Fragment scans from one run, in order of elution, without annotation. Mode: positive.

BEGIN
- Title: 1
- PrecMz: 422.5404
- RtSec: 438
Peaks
> 98.9756 : 15%
> 112.9915 : 21%
> 131.0017 : 91%
> 149.0125 : 100%
> 167.0231 : 40%
> 221.0334 : 16%
> 223.0512 : 21%
> 239.0457 : 11%
> 393.9669 : 10%
> 415.9741 : 16%
END

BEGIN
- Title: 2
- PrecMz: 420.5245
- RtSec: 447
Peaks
> 112.9885 : 11%
> 116.9864 : 13%
> 131.0012 : 77%
> 149.0116 : 100%
> 167.0243 : 41%
> 185.0337 : 11%
> 221.0323 : 33%
> 223.0455 : 16%
> 239.0423 : 10%
> 257.0564 : 12%
END

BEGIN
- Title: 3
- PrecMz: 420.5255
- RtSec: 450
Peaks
> 98.9760 : 13%
> 112.9901 : 11%
> 125.9929 : 11%
> 131.0024 : 50%
> 149.0121 : 100%
> 167.0223 : 51%
> 223.0458 : 12%
> 239.0473 : 26%
> 257.0568 : 14%
> 393.9723 : 13%
END

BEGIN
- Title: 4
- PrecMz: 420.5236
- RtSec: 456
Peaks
> 98.9775 : 33%
> 112.9924 : 23%
> 131.0046 : 79%
> 149.0145 : 100%
> 167.0239 : 94%
> 221.0320 : 54%
> 222.0359 : 25%
> 223.0508 : 23%
> 239.0438 : 40%
> 393.9738 : 27%
END

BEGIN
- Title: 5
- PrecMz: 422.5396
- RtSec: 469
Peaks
> 98.9774 : 34%
> 131.0020 : 100%
> 149.0116 : 98%
> 167.0241 : 44%
> 221.0370 : 36%
> 353.9603 : 29%
> 393.9745 : 39%
END

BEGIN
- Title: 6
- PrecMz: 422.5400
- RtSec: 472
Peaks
> 98.9772 : 15%
> 131.0013 : 100%
> 149.0129 : 60%
> 167.0229 : 61%
> 223.0488 : 14%
> 239.0455 : 21%
END

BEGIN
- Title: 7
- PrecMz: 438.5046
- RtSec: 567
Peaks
> 242.2895 : 5%
> 438.5052 : 100%
END

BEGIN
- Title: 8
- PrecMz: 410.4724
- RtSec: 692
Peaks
> 135.0030 : 17%
> 184.9815 : 25%
> 185.9848 : 5%
> 205.0738 : 6%
> 207.0220 : 7%
> 410.4756 : 100%
END

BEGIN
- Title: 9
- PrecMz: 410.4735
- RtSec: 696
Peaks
> 135.0031 : 17%
> 184.8898 : 5%
> 184.9800 : 24%
> 205.0681 : 12%
> 207.0274 : 7%
> 410.4724 : 100%
END

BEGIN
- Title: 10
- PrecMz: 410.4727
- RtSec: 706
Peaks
> 135.0047 : 15%
> 184.9795 : 15%
> 205.0674 : 10%
> 207.0274 : 5%
> 410.4714 : 100%
END

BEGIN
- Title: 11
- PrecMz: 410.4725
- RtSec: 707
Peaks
> 135.0036 : 12%
> 184.9805 : 17%
> 205.0711 : 6%
> 207.0254 : 6%
> 410.4734 : 100%
END

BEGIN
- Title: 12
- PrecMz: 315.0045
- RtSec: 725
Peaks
> 80.9489 : 5%
> 135.0041 : 100%
> 172.0869 : 7%
> 179.0291 : 41%
> 312.3631 : 12%
END

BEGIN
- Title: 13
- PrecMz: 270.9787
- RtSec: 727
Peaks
> 132.9888 : 5%
> 135.0034 : 100%
> 136.0075 : 5%
> 148.0894 : 5%
> 205.0704 : 11%
> 227.1319 : 4%
> 230.1388 : 9%
> 231.1283 : 6%
END

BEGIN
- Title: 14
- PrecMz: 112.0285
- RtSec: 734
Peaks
> 56.9663 : 29%
> 57.9365 : 72%
> 59.9312 : 77%
> 97.0104 : 100%
> 98.0090 : 67%
> 100.9915 : 24%
> 101.9461 : 48%
> 102.9536 : 46%
> 103.9443 : 39%
> 106.0149 : 49%
END

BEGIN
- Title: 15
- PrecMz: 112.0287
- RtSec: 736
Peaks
> 56.9666 : 49%
> 57.9367 : 59%
> 59.9297 : 46%
> 72.9371 : 100%
> 82.9796 : 82%
> 90.9473 : 55%
> 93.0192 : 78%
> 97.0101 : 77%
> 101.9500 : 69%
> 106.0167 : 73%
END

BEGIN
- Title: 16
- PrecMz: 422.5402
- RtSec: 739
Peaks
> 98.9749 : 10%
> 112.9922 : 7%
> 119.0029 : 6%
> 131.0025 : 55%
> 149.0124 : 100%
> 167.0240 : 56%
> 221.0311 : 7%
> 269.9397 : 6%
> 297.9934 : 6%
> 393.9724 : 10%
END

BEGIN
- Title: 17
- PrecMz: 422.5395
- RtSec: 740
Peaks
> 98.9759 : 15%
> 112.9914 : 11%
> 123.1183 : 7%
> 131.0008 : 73%
> 149.0124 : 100%
> 167.0235 : 63%
> 185.0317 : 7%
> 393.9688 : 13%
> 413.9815 : 8%
> 415.9723 : 8%
END

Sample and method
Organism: Malus domestica
Instrument: maXis
This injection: strain: Fuji; material: apple cider; extract: ethanol-water (9:1); method: maXis Impact HD, C18, positive
